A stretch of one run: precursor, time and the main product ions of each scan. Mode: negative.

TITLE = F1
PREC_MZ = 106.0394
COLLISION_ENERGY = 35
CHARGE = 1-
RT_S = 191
106.039 (int. 1000);
65.013 (int. 135);
64.018 (int. 104);
55.967 (int. 13)

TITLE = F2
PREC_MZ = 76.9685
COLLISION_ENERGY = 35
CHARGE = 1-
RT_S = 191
76.968 (int. 1000);
75.961 (int. 77)

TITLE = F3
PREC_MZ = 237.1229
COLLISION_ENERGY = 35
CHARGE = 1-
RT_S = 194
237.123 (int. 1000);
193.133 (int. 143);
164.198 (int. 23);
75.070 (int. 18)

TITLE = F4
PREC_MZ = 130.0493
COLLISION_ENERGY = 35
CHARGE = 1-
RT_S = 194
88.039 (int. 1000);
130.049 (int. 155);
58.028 (int. 135);
65.013 (int. 23)

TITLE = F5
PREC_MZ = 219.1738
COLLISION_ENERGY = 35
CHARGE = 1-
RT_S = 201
219.174 (int. 1000);
157.076 (int. 91);
147.084 (int. 13);
70.894 (int. 10)

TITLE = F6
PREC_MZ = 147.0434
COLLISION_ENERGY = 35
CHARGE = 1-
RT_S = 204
147.043 (int. 1000);
74.376 (int. 194);
65.159 (int. 184);
59.012 (int. 166)

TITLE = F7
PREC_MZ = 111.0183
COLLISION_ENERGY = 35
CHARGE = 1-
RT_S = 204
68.994 (int. 1000);
85.028 (int. 165);
102.893 (int. 97);
66.990 (int. 91);
51.927 (int. 87);
53.981 (int. 84)

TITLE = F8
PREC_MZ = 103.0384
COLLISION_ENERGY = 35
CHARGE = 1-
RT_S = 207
73.028 (int. 1000);
59.012 (int. 324);
103.038 (int. 286)

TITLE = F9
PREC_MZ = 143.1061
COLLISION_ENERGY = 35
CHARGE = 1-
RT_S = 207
143.106 (int. 1000);
99.044 (int. 134);
79.111 (int. 41);
51.901 (int. 39);
82.007 (int. 34)

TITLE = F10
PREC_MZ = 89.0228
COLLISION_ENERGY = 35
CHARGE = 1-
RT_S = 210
89.023 (int. 1000);
71.012 (int. 31);
87.007 (int. 23)

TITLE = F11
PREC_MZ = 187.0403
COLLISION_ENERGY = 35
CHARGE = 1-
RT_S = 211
187.040 (int. 1000);
115.019 (int. 500);
71.012 (int. 35)

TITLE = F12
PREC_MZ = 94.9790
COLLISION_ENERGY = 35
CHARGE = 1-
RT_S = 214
76.968 (int. 1000);
94.979 (int. 723)

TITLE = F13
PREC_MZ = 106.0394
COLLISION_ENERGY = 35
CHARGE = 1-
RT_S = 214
106.040 (int. 1000);
65.013 (int. 127);
64.018 (int. 88);
82.504 (int. 18);
66.597 (int. 18);
50.182 (int. 15);
51.372 (int. 15);
58.132 (int. 14);
53.429 (int. 14);
54.093 (int. 13)

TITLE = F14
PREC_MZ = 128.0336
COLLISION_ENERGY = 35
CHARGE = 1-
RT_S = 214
128.034 (int. 1000);
82.028 (int. 15);
78.869 (int. 15)

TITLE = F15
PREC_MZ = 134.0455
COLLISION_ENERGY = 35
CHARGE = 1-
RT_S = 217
134.046 (int. 1000);
107.035 (int. 121);
92.024 (int. 29);
65.013 (int. 6)

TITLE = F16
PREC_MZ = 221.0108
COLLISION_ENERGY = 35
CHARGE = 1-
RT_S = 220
148.989 (int. 1000);
221.013 (int. 815);
92.873 (int. 403);
192.156 (int. 347)

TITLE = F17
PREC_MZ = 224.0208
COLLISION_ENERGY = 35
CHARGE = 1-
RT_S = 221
166.052 (int. 1000);
224.022 (int. 296);
65.006 (int. 163);
94.863 (int. 163);
68.064 (int. 156);
86.063 (int. 152);
56.990 (int. 134)

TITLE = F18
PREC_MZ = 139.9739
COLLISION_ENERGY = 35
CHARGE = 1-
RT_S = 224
73.028 (int. 1000);
113.934 (int. 944);
83.065 (int. 565);
91.115 (int. 543)

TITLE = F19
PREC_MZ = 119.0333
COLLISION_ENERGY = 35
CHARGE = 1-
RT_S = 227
119.033 (int. 1000);
72.992 (int. 927);
75.007 (int. 208);
73.028 (int. 86)

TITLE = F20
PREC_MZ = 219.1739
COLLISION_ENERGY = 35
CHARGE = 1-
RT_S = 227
219.174 (int. 1000);
157.075 (int. 152);
73.028 (int. 31);
61.987 (int. 16);
74.023 (int. 12);
74.069 (int. 11)

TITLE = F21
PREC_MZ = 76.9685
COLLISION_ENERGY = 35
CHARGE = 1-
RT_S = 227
76.968 (int. 1000);
75.961 (int. 72)

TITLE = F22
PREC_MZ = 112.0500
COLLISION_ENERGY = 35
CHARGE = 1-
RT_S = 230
112.050 (int. 1000);
103.028 (int. 9);
84.060 (int. 9);
79.873 (int. 9)

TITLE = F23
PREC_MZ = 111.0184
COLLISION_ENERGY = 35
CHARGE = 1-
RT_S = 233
111.018 (int. 1000);
83.012 (int. 18);
67.028 (int. 16);
68.012 (int. 13);
61.987 (int. 6)

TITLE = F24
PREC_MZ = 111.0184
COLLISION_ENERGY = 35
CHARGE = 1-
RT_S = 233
68.994 (int. 1000);
91.368 (int. 99);
94.979 (int. 95);
73.028 (int. 93);
78.466 (int. 89);
90.809 (int. 87);
75.429 (int. 80);
56.091 (int. 77);
61.138 (int. 74)

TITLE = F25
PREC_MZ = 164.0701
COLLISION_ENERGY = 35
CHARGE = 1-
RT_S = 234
147.043 (int. 1000);
164.070 (int. 529);
72.008 (int. 352);
141.182 (int. 21)

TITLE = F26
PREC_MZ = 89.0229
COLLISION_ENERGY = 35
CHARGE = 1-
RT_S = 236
89.023 (int. 1000);
71.012 (int. 33);
87.007 (int. 15)

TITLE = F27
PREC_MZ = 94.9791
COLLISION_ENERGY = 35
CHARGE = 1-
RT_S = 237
76.968 (int. 1000);
94.979 (int. 733)

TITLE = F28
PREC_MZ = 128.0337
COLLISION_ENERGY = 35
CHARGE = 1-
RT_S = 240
128.034 (int. 1000);
82.028 (int. 29)

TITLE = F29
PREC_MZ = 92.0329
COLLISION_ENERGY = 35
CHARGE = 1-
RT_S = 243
92.033 (int. 1000);
65.013 (int. 108);
74.022 (int. 22);
83.939 (int. 16)

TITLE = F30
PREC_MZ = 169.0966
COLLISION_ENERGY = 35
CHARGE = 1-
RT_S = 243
169.097 (int. 1000);
125.096 (int. 68);
127.050 (int. 51);
71.012 (int. 43);
123.090 (int. 29)

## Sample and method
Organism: Mus musculus
Mass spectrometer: Thermo Q Exactive Orbitrap
Study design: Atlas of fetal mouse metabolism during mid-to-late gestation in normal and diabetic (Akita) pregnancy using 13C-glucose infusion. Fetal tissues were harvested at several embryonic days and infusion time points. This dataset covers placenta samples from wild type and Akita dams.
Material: placenta
Genotype: wild type
Method: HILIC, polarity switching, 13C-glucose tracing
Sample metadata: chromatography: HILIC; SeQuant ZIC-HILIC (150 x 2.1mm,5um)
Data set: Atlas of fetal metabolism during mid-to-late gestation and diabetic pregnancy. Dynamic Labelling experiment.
